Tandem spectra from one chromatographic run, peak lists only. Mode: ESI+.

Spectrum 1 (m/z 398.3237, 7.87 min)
(57.0089 22);
(60.0554 25);
(69.0444 16);
(83.0593 22);
(85.0018 415);
(86.0056 37);
(89.0151 17);
(95.0571 13);
(144.0750 40);
(237.1955 12);
(283.1723 14);
(337.0895 12);
(339.2391 66);
(398.3181 1000)

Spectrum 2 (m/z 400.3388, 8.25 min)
(57.0088 32);
(57.0455 26);
(60.0561 50);
(71.0588 20);
(74.9110 16);
(85.0020 595);
(86.0059 30);
(95.0591 22);
(144.0745 57);
(283.2411 24);
(315.7986 20);
(341.2557 90);
(342.2591 32);
(400.3340 1000)

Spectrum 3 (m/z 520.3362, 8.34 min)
(60.0559 72);
(67.0292 19);
(71.0473 32);
(81.0430 15);
(86.0698 270);
(87.0738 16);
(93.0433 13);
(95.0582 15);
(98.9574 17);
(104.0798 629);
(105.0834 37);
(124.9728 221);
(166.0366 54);
(184.0479 1000);
(185.0507 48);
(258.0907 11);
(502.3343 30)

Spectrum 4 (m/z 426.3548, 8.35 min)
(55.0295 7);
(57.0089 13);
(60.0560 56);
(69.0448 27);
(83.0590 14);
(84.0548 10);
(85.0018 582);
(86.0050 22);
(89.0144 10);
(93.0436 12);
(95.0582 10);
(97.0747 9);
(129.0505 8);
(144.0744 27);
(297.1922 8);
(367.2748 38);
(426.3528 1000)

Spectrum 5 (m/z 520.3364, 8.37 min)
(60.0563 67);
(71.0473 22);
(81.0423 14);
(86.0697 250);
(93.0434 11);
(95.0591 15);
(98.9574 18);
(104.0800 641);
(105.0838 37);
(124.9728 260);
(162.9900 10);
(166.0369 80);
(184.0479 1000);
(185.0511 60);
(258.0898 18);
(502.3331 34);
(503.3372 15)

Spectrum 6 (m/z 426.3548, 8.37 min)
(55.0302 26);
(57.0091 22);
(57.0449 10);
(60.0559 54);
(69.0444 23);
(81.0443 8);
(83.0594 35);
(84.0526 8);
(85.0019 643);
(86.0059 32);
(87.0066 7);
(89.0150 18);
(93.0430 14);
(95.0585 13);
(107.0580 7);
(109.0718 8);
(121.0746 12);
(144.0744 36);
(241.1201 7);
(265.2317 10);
(297.1893 7);
(367.2733 51);
(368.2770 7);
(426.3525 1000)

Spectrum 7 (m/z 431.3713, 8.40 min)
(55.0297 34);
(60.0190 48);
(60.0560 68);
(69.0429 38);
(85.0014 55);
(88.0103 20);
(89.0150 1000);
(93.0432 42);
(95.0578 34);
(107.0596 39);
(109.0747 28);
(133.0639 19);
(135.0903 21);
(148.0893 33);
(265.2343 23);
(287.1906 19);
(371.2803 27);
(428.3607 110);
(429.3626 62);
(431.3701 373)

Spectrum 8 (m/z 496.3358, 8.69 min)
(57.0452 12);
(60.0558 41);
(71.0469 14);
(71.0598 8);
(85.0749 8);
(86.0697 212);
(87.0730 9);
(95.0590 11);
(98.9573 17);
(104.0799 660);
(105.0830 28);
(124.9727 184);
(166.0366 57);
(184.0477 783);
(185.0508 44);
(258.0890 10);
(478.3283 37);
(479.3333 12);
(496.3423 1000)

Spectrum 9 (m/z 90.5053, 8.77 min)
(57.9102 1000);
(59.9053 437);
(61.9029 52);
(65.9673 48);
(74.9108 50);
(81.9113 42);
(83.9767 63);
(87.9776 197);
(88.9748 55)

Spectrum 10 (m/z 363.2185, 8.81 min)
(73.0031 210);
(104.9731 196);
(105.0064 872);
(106.0103 178);
(163.0479 1000);
(164.0529 334);
(176.9978 142)

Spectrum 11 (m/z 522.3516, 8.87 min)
(60.0558 97);
(67.0284 10);
(71.0477 34);
(81.0433 18);
(86.0696 266);
(87.0748 15);
(88.0126 10);
(95.0581 18);
(98.9571 24);
(104.0798 653);
(105.0834 39);
(106.0222 10);
(107.0575 13);
(121.0734 11);
(124.9724 217);
(162.9907 14);
(166.0368 73);
(184.0478 1000);
(185.0493 43);
(258.0875 10);
(339.2753 18);
(340.2789 13);
(504.3504 33)

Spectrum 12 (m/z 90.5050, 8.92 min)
(57.9101 1000);
(59.9050 386);
(65.9669 73);
(72.9117 80);
(74.9701 44);
(78.9731 73);
(79.9708 40);
(83.9104 38);
(84.9203 87);
(84.9663 59);
(87.9770 291);
(88.9754 141)

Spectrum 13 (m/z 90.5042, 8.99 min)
(57.9100 1000);
(59.9053 458);
(61.9033 81);
(65.9678 96);
(71.9138 65);
(78.9730 222);
(80.9144 74);
(84.9190 63);
(84.9674 56);
(87.9780 227);
(88.9752 99)

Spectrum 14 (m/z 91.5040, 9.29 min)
(55.9094 63);
(57.9099 1000);
(59.9054 452);
(61.9026 96);
(61.9994 70);
(71.0035 184);
(74.9115 80);
(78.9724 76);
(79.9702 51);
(84.9190 72);
(84.9673 48);
(87.9784 233);
(88.9751 125)

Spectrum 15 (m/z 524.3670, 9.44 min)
(60.0556 53);
(71.0468 21);
(71.0596 11);
(86.0696 224);
(87.0723 11);
(98.9568 22);
(104.0798 673);
(105.0830 38);
(124.9725 184);
(162.9882 11);
(166.0361 46);
(184.0477 1000);
(185.0507 55);
(258.0884 14);
(341.2912 13);
(506.3646 39);
(507.3666 10)

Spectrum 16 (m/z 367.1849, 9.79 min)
(57.9097 35);
(116.9463 56);
(126.9408 86);
(152.9690 47);
(170.9700 51);
(172.9866 45);
(174.9653 43);
(176.9587 33);
(184.0475 37);
(184.9599 33);
(184.9831 36);
(198.9774 41);
(285.1167 247);
(286.1183 46);
(287.1092 61);
(303.1288 136);
(305.1251 80);
(326.1501 45);
(365.1240 1000)

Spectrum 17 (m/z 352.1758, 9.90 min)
(98.9475 134);
(100.9423 100);
(116.9568 149);
(126.9534 176);
(128.9569 144);
(130.9723 268);
(138.9539 94);
(140.9676 333);
(142.9725 243);
(150.9547 190);
(150.9789 103);
(152.9696 364);
(156.9547 137);
(167.0102 111);
(170.9692 400);
(172.9647 130);
(174.9621 149);
(184.9597 169);
(184.9850 597);
(186.9822 251);
(188.9790 236);
(198.9757 164);
(199.0012 378);
(200.9732 129);
(200.9948 99);
(212.9893 95);
(213.0185 171);
(227.0367 117);
(241.0522 201);
(269.0842 117);
(309.1191 254);
(311.1343 1000);
(312.1380 124);
(313.1296 286);
(329.1457 285);
(331.1394 111)

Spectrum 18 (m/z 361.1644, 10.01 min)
(77.0123 100);
(91.0278 72);
(98.9477 47);
(105.0058 795);
(106.0095 85);
(122.9451 35);
(130.9716 57);
(132.9657 42);
(140.9589 124);
(142.9601 31);
(148.9628 28);
(150.9535 55);
(152.9524 57);
(152.9682 55);
(153.9661 34);
(154.9725 67);
(155.9627 27);
(163.0487 1000);
(164.0523 191);
(164.9704 40);
(170.9672 29);
(176.9684 69);
(184.9852 46);
(200.9962 31);
(202.9977 44);
(209.0592 27);
(211.0021 83);
(212.9965 33);
(223.0024 64);
(225.0185 111);
(229.0105 34);
(263.0390 42);
(265.0455 29);
(311.1441 37);
(341.1964 157);
(342.1999 52)

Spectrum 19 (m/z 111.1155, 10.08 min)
(57.9099 777);
(59.9051 338);
(60.9048 16);
(61.9024 23);
(65.9672 20);
(69.9678 43);
(70.9647 25);
(74.9107 26);
(78.9728 599);
(79.9710 86);
(80.9692 39);
(83.9111 17);
(83.9702 237);
(84.9196 36);
(84.9684 118);
(86.9141 16);
(87.9776 1000);
(88.9751 351);
(89.9740 48);
(92.9745 94);
(93.9730 50);
(96.9827 497);
(97.9266 21);
(97.9749 168);
(98.9339 76);
(98.9709 66);
(101.9211 16);
(105.9879 43);
(106.9851 14)

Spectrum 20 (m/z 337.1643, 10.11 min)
(98.9470 497);
(112.9616 351);
(122.9467 469);
(126.9535 456);
(128.9550 253);
(130.9728 663);
(132.9677 246);
(138.9789 264);
(140.9681 937);
(142.9671 218);
(148.9636 228);
(150.9537 725);
(152.9474 330);
(152.9690 590);
(154.9639 349);
(156.9519 262);
(163.9596 281);
(164.9694 566);
(166.9856 231);
(167.0114 262);
(170.9691 814);
(176.9685 284);
(184.9595 356);
(184.9845 684);
(186.9809 298);
(188.9797 464);
(195.0439 231);
(198.9778 445);
(211.0019 414);
(212.9956 226);
(225.0182 1000);
(226.0228 223);
(227.0155 276);
(239.0352 652);
(253.0526 320);
(335.1357 459)

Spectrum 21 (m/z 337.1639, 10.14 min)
(112.9632 438);
(116.9578 468);
(126.9523 434);
(130.9538 314);
(130.9735 446);
(132.9690 312);
(138.9539 362);
(140.9682 870);
(142.9628 514);
(148.9630 254);
(150.9536 772);
(152.9684 656);
(154.9705 350);
(156.9544 326);
(156.9895 398);
(163.9626 342);
(164.9697 584);
(166.9853 258);
(167.0108 282);
(168.9745 376);
(170.9698 1000);
(172.9656 420);
(174.9656 250);
(184.9590 480);
(184.9847 940);
(186.9799 302);
(188.9815 510);
(198.9754 382);
(199.0014 422);
(212.9959 266);
(213.0179 298);
(225.0186 998);
(227.0130 328);
(239.0352 880);
(335.1375 406);
(335.2390 268)

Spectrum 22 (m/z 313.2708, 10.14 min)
(55.0287 21);
(57.0460 16);
(77.0120 131);
(91.0265 65);
(95.0585 34);
(97.0751 17);
(105.0061 498);
(106.0094 27);
(148.9971 22);
(149.0327 1000);
(150.0371 39);
(185.0904 22);
(311.1462 19)

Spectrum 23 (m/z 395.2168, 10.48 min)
(98.9330 55);
(98.9460 83);
(112.9608 56);
(116.9454 178);
(118.9411 49);
(126.9407 262);
(128.9352 59);
(128.9547 49);
(130.9720 94);
(138.9537 50);
(138.9776 56);
(140.9657 62);
(142.9700 69);
(152.9685 107);
(156.9530 129);
(158.9482 56);
(158.9662 64);
(166.9846 57);
(170.9707 92);
(172.9642 59);
(172.9837 95);
(174.9636 115);
(176.9574 53);
(184.9601 219);
(184.9835 62);
(188.9795 71);
(198.9772 53);
(313.1508 1000);
(314.1543 202);
(315.1466 295);
(331.1618 406);
(332.1652 84);
(333.1571 146);
(349.1736 173);
(351.1716 53);
(354.1807 58)

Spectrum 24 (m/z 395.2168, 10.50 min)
(57.9097 47);
(98.9352 104);
(98.9461 98);
(116.9454 141);
(118.9526 43);
(126.9411 260);
(128.9350 83);
(128.9571 67);
(130.9741 94);
(140.9676 128);
(142.9706 57);
(152.9684 129);
(154.9607 83);
(156.9533 83);
(158.9480 55);
(158.9683 59);
(170.9702 220);
(172.9642 63);
(172.9848 115);
(174.9646 79);
(184.9589 131);
(184.9854 83);
(186.9557 70);
(188.9795 68);
(198.9772 55);
(313.1499 1000);
(314.1512 152);
(315.1478 370);
(331.1625 431);
(332.1671 91);
(333.1569 157);
(349.1747 125);
(351.1693 71);
(354.1796 76);
(367.1882 44);
(372.1931 92)

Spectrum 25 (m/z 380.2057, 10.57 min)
(112.9627 75);
(116.9561 96);
(126.9528 96);
(128.9472 74);
(130.9726 227);
(132.9673 76);
(138.9785 89);
(140.9686 281);
(142.9717 208);
(144.9897 100);
(150.9535 108);
(152.9703 300);
(154.9678 78);
(156.9535 136);
(166.9856 177);
(168.9754 113);
(170.9693 362);
(184.9595 111);
(184.9853 491);
(186.9573 74);
(186.9812 133);
(188.9814 88);
(198.9755 162);
(199.0009 189);
(202.9951 72);
(213.0185 121);
(227.0339 123);
(237.0919 83);
(241.0513 194);
(243.0480 88);
(337.1528 127);
(339.1692 1000);
(340.1724 184);
(341.1642 333);
(357.1796 188);
(359.1765 123)

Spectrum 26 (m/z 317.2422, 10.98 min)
(77.0123 158);
(78.0163 20);
(95.0214 29);
(100.0496 19);
(105.0062 695);
(106.0090 53);
(149.0330 1000);
(150.0373 173)

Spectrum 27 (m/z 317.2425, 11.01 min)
(77.0126 136);
(95.0219 21);
(95.0585 21);
(105.0060 674);
(106.0105 78);
(121.0738 33);
(149.0332 1000);
(150.0364 146);
(186.9843 51);
(301.1231 21)

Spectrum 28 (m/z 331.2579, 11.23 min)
(77.0119 54);
(105.0063 553);
(106.0102 44);
(149.0328 1000);
(150.0363 106)

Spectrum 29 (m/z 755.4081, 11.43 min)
(86.0710 16);
(184.0479 352);
(185.0489 11);
(337.0905 1000);
(338.0940 166);
(339.0960 19);
(365.1229 18);
(441.2929 13)

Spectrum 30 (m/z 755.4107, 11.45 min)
(184.0481 272);
(337.0906 1000);
(338.0941 166);
(339.0974 16);
(365.1270 17);
(441.2960 23)

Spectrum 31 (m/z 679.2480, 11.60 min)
(243.0772 23);
(261.0865 12);
(337.0901 521);
(338.0928 85);
(365.1245 1000);
(366.1284 247);
(367.1286 19);
(495.2597 10);
(677.4658 14)

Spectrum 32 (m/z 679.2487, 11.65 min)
(243.0753 12);
(337.0904 576);
(338.0934 80);
(365.1242 1000);
(366.1272 244);
(367.1289 12);
(677.4837 16)

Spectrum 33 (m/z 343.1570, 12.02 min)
(46.0422 52);
(77.0118 82);
(100.0483 112);
(105.0061 991);
(106.0100 81);
(163.0491 1000);
(164.0497 79);
(341.2545 109)

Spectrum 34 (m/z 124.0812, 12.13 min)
(42.0112 1000);
(62.9039 78);
(80.0230 135);
(83.0335 155);
(95.0327 51);
(122.0690 128)

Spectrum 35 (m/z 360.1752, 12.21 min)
(46.0417 69);
(77.0121 67);
(105.0062 641);
(106.0097 57);
(163.0489 1000);
(164.0521 109)

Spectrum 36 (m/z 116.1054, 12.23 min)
(42.9951 126);
(57.0450 142);
(60.0192 1000);
(74.0700 53)

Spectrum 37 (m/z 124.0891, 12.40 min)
(42.0112 1000);
(50.9989 52);
(62.9038 48);
(80.0242 63);
(83.0343 214);
(96.0185 44);
(122.0695 107)

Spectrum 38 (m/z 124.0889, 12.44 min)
(42.0111 1000);
(43.0141 70);
(80.0218 59);
(83.0344 257);
(95.0339 54);
(122.0691 152)

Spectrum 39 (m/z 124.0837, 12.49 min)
(42.0112 1000);
(43.0129 45);
(64.9023 53);
(78.0087 45);
(80.0241 80);
(83.0337 248);
(95.0337 50);
(107.0326 40);
(122.0698 100)

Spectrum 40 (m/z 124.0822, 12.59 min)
(42.0111 1000);
(62.9038 94);
(80.0233 90);
(83.0332 183);
(106.0377 53);
(122.0682 186)

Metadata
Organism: Mus musculus
MS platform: impact II
Sample: material: brown adipose tissue; method: reversed-phase C18, positive mode, Impact II QTOF
Data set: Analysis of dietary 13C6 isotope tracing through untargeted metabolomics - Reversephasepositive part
